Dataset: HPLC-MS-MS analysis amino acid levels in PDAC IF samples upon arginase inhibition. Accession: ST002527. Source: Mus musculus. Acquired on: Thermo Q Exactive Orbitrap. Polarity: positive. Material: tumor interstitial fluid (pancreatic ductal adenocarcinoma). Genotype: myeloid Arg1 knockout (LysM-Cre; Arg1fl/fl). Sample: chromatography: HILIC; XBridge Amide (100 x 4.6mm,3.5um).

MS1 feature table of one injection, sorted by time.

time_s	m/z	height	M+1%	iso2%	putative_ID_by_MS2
541	203.2227	1.1e6	12	-
543	79.9896	1.2e7	-	-
543	203.0435	1.9e6	-	-
543	194.0323	1.6e6	6	6
543	241.0571	1.1e6	-	-
543	74.0785	1.0e6	-	-
544	104.1069	9.7e6	-	-
544	257.0311	7.5e6	-	-
544	208.9722	1.2e6	-	-
544	114.0315	9.2e5	-	-
544	259.0292	8.8e5	-	-
546	198.0888	8.9e6	8	6
546	181.9613	1.7e6	-	-
546	185.9684	1.3e6	-	-
546	240.9993	9.4e5	-	-
547	355.0076	1.0e6	-	-
550	94.9295	5.7e6	-	-
550	114.0661	2.3e6	-	-
550	479.0553	1.0e6	17	16
551	234.9168	7.5e7	4	22
551	332.8935	3.5e7	7	28
551	176.8751	1.1e7	1	20
551	430.8702	7.9e6	8	32
551	166.9505	5.4e6	3	13
551	112.8956	3.4e6	-	-
551	290.8831	2.0e6	6	24
551	139.1188	1.8e6	-	-
551	122.9244	1.6e6	-	-
551	212.8420	1.4e6	-	-
551	318.8779	1.2e6	-	-
551	238.9130	1.1e6	-	-
551	220.9012	1.1e6	-	-
551	114.8926	1.0e6	-	-
551	372.8285	9.6e5	-	-
551	174.8862	9.4e5	-	-
551	336.8892	9.2e5	-	-
553	136.9400	1.7e8	2	15
553	140.9361	9.0e5	-	-
554	79.9896	1.8e7	2	9
554	414.8963	1.0e7	8	28
554	64.0159	7.1e6	-	-
554	105.0422	3.7e6	-	-
554	274.9092	1.9e6	-	-
556	316.9195	3.9e7	6	21
556	160.9011	6.1e6	-	-
556	496.8993	4.2e6	7	11
556	340.8806	1.5e6	-	-
556	302.9040	1.2e6	-	-
556	162.8992	9.6e5	-	-
557	218.9429	7.5e7	4	15
557	398.9223	1.6e7	9	21
557	480.9254	8.2e6	11	23
557	258.9354	2.1e6	-	-
557	324.9068	1.6e6	6	16
557	78.9556	1.5e6	-	-
557	161.9925	1.5e6	-	-
557	286.9301	1.4e6	-	-
559	300.9457	5.6e7	6	13
559	120.9661	5.4e7	2	8
559	64.0159	4.8e7	-	-
559	382.9484	2.5e7	9	13
559	105.0422	1.6e7	-	-
559	144.9272	3.4e6	-	-
559	242.9614	2.3e6	5	7
559	150.9766	2.2e6	5	9
560	464.9514	1.3e7	11	12
560	180.9871	9.0e5	-	-
561	202.9690	8.3e7	4	7
561	308.9329	1.8e6	-	-
561	390.9359	8.7e5	-	-
563	284.9718	9.9e7	6	7
563	366.9745	4.3e7	8	6
563	448.9775	2.5e7	11	6
563	270.9563	2.2e6	9	7
563	352.9591	9.4e5	10	-
564	64.0159	5.9e7	-	-
564	104.9880	1.2e6	-	-
564	269.0119	8.7e5	-	-
567	105.0421	2.8e7	-	-
568	135.0027	4.9e6	5	-
571	104.9883	1.6e6	-	-
573	254.9825	5.7e6	-	-
573	336.9850	2.0e6	9	-
573	90.9765	1.4e6	-	-
573	418.9881	1.4e6	-	-
573	106.0455	1.3e6	-	-
574	64.0159	7.0e7	-	-
574	434.0070	8.5e6	24	2
574	186.9918	6.3e6	-	-
574	353.0050	2.1e6	12	-
574	172.9795	2.0e6	-	-
574	299.0084	1.9e6	8	-
574	269.0130	1.9e6	-	-
574	351.0231	9.8e5	-	-
576	104.9922	2.4e8	2	-
576	187.0037	1.9e6	-	-
576	217.0055	1.3e6	8	-
577	268.9860	2.8e6	-	-
577	186.9880	2.4e6	-	-
578	64.0159	7.0e7	2	-
580	146.0186	4.6e7	-	-
580	105.0421	3.1e7	-	-
581	186.9950	3.2e8	5	1
581	268.9980	3.1e8	7	1
581	351.0006	1.3e8	9	-
581	433.0036	8.0e7	-	-
581	228.0216	3.6e6	-	-
581	326.9564	1.0e6	-	-
583	64.0159	6.7e7	3	-
584	186.9837	1.0e6	-	-
585	186.9918	6.2e6	-	-
585	187.0019	1.4e6	-	-
585	104.9968	1.2e6	-	-
588	79.9896	2.6e6	-	-
588	244.9536	2.1e6	-	-
591	165.0132	3.3e6	-	-
591	147.0220	2.1e6	-	-
592	62.9819	1.1e6	-	-
595	82.0262	1.1e6	-	-
597	104.9885	1.3e6	-	-
598	62.9819	1.4e6	-	-
605	104.9921	1.9e8	-	-
605	374.9618	5.8e6	-	-
606	456.9648	2.1e6	11	5
606	187.0041	1.3e6	-	-
609	64.0159	4.8e7	-	-
609	226.9875	1.2e7	4	-
609	292.9591	1.0e7	6	-
609	270.9772	1.5e6	7	-
611	186.9882	1.1e6	-	-
612	64.0159	4.1e7	-	-
612	207.9718	1.3e6	-	-
613	62.9819	2.2e6	-	-
616	128.9533	2.1e7	1	1
616	104.1069	1.8e6	-	-
616	185.9901	1.8e6	-	-
616	250.9488	1.4e6	6	-
616	80.9478	1.4e6	-	-
616	106.9714	1.2e6	-	-
616	164.9298	1.2e6	-	-
616	142.9479	1.2e6	-	-
618	210.9562	9.6e5	-	-
621	62.9819	2.3e6	-	-
621	126.1025	1.1e6	-	-
622	83.0603	4.4e6	-	-
622	144.9273	4.2e6	1	6
622	78.9556	1.2e6	-	-
622	95.0603	8.8e5	-	-
623	164.0081	1.7e6	-	-
625	126.1025	1.7e6	6	-
625	228.0368	1.2e6	5	-
626	112.0868	2.5e7	6	-	C5H9N3 [M+H]+
626	132.1018	3.6e6	-	-
626	104.1069	1.9e6	6	-
626	95.0603	1.2e6	6	-
631	64.0159	7.5e6	-	-
632	142.0263	3.9e6	-	-
634	206.0550	6.1e6	5	-
644	114.0661	2.0e6	-	-
646	83.0603	3.6e6	-	-
649	83.0603	3.5e6	-	-
650	184.0730	2.3e7	5	1	C5H15NO4P+
650	118.0861	1.9e6	-	-	C5H12NO2+
650	222.0289	1.8e6	5	6
670	83.0603	3.5e6	-	-
682	81.0447	9.4e5	-	-
693	81.0447	9.6e5	-	-
695	83.0603	3.8e6	-	-
695	116.0705	2.6e6	-	-	C5H10NO2+
698	203.1499	1.0e7	8	-
698	75.0755	2.4e6	-	-
698	90.0549	1.8e6	-	-
699	118.0861	1.8e6	-	-
701	83.0602	3.7e6	-	-
701	81.0446	9.0e5	-	-
705	75.0755	4.5e6	-	-
708	140.1077	1.9e8	0	-
708	122.0844	6.4e7	0	-
708	133.0970	7.8e6	5	1
708	139.1047	6.9e6	-	-
708	116.0705	4.1e6	5	-	C5H10NO2+
708	121.0810	2.2e6	-	-
708	139.1108	1.9e6	-	-
708	90.0549	1.8e6	-	-
708	189.1342	1.1e6	8	-
708	115.0865	1.0e6	-	-
708	60.0446	9.0e5	-	-
710	122.0968	2.4e7	-	-
710	75.0755	4.8e6	-	-
710	114.0661	1.9e6	-	-
710	279.2081	1.3e6	-	-
710	140.1022	1.1e6	-	-
711	140.1121	9.8e5	-	-
714	140.1134	1.3e6	-	-
714	191.1386	9.3e5	-	-
717	114.0661	1.8e6	-	-
717	90.0549	1.7e6	-	-
718	246.1808	3.8e6	11	-
718	140.1029	1.1e6	-	-
721	357.2487	1.7e6	18	2
723	185.1269	3.6e7	0	-
723	147.1125	3.4e7	7	-
723	175.1187	3.1e7	6	-	Arginine, C6H14N4O2 [M+H]+
723	155.1267	1.3e7	-	-
723	130.0861	9.1e6	5	-	C6H12NO2+
723	83.0603	3.8e6	-	-
723	137.1034	1.9e6	6	-
723	90.0549	1.7e6	-	-
723	184.1236	1.6e6	-	-
724	189.1594	1.1e7	10	-
724	75.0756	3.6e6	-	-
726	60.0446	8.8e5	-	-
729	118.0861	1.9e6	-	-
732	161.1282	4.8e6	7	-
732	83.0603	3.6e6	-	-
739	114.0661	1.7e6	-	-
742	60.0446	9.0e5	-	-
751	122.0844	9.6e6	-	-
754	114.0662	1.5e6	-	-
758	90.0549	1.6e6	-	-
766	118.0862	1.6e6	-	-	C5H12NO2+
770	157.1698	2.3e6	9	-
772	175.1439	1.1e6	9	-
773	83.0603	3.3e6	-	-
793	83.0604	2.8e6	-	-
795	90.0549	1.4e6	-	-
810	90.0549	1.4e6	-	-
830	83.0603	3.7e6	-	-
838	90.0549	1.2e6	-	-
843	83.0603	4.1e6	-	-
846	83.0603	4.3e6	-	-
846	81.0447	9.7e5	-	-
864	203.2228	1.3e6	11	-	Spermine, C10H26N4 [M+H]+
869	83.0604	4.0e6	-	-
879	83.0603	4.9e6	-	-
887	60.0446	1.5e6	-	-
892	81.0447	1.0e6	-	-
